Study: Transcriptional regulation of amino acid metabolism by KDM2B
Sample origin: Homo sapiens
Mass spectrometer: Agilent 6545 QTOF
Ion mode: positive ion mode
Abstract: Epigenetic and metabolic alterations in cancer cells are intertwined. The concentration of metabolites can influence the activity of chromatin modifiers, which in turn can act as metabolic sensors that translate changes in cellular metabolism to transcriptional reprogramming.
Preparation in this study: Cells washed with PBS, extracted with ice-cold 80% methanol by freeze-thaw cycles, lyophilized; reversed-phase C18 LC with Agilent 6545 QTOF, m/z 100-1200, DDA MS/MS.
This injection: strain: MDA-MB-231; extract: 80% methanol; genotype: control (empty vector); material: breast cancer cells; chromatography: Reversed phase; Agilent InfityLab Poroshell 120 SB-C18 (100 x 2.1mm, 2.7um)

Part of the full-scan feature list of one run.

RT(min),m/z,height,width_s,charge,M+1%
11.42,390.2478,1.8e5,38,-,-
11.43,87.0808,1.2e6,8,-,-
11.43,101.0963,4.9e5,115,-,-
11.43,959.6753,4.3e5,4,-,-
11.43,119.1064,4.2e5,3,-,-
11.43,779.5158,3.7e5,6,-,-
11.43,959.4765,3.0e5,5,1,51
11.43,960.0766,2.3e5,6,-,-
11.43,207.1373,1.6e5,6,-,-
11.45,206.2111,7.7e5,5,-,-
11.45,183.1348,7.4e5,4,1,11
11.45,769.3315,6.1e5,11,-,-
11.45,846.2642,4.5e5,4,-,-
11.45,163.1114,4.4e5,6,1,14
11.45,845.8616,4.2e5,6,-,-
11.45,169.1219,4.1e5,38,-,-
11.45,351.2123,3.8e5,3,2,28
11.45,705.3898,2.7e5,6,-,-
11.45,769.6959,2.3e5,7,-,-
11.45,857.8701,2.2e5,5,-,-
11.45,939.7375,2.0e5,11,3,141
11.45,362.7509,1.9e5,4,2,47
11.45,939.6265,1.6e5,6,3,211
11.46,857.5668,2.9e5,10,-,-
11.46,268.2010,2.7e5,4,-,-
11.46,769.5140,2.6e5,13,-,-
11.46,952.6300,2.4e5,6,-,-
11.46,779.8825,2.3e5,8,-,-
11.46,728.8173,2.3e5,4,-,-
11.46,288.1949,2.0e5,5,-,-
11.46,460.2914,1.9e5,6,1,22
11.46,846.4665,1.7e5,6,-,-
11.46,1057.2042,1.7e5,6,-,-
11.46,237.1478,1.6e5,11,-,-
11.47,214.0888,1.6e6,6,1,9
11.47,910.5175,3.7e5,5,-,-
11.47,728.6163,3.6e5,4,-,-
11.47,910.2653,3.2e5,4,2,83
11.47,728.4143,2.6e5,4,-,-
11.47,939.8475,2.4e5,11,-,-
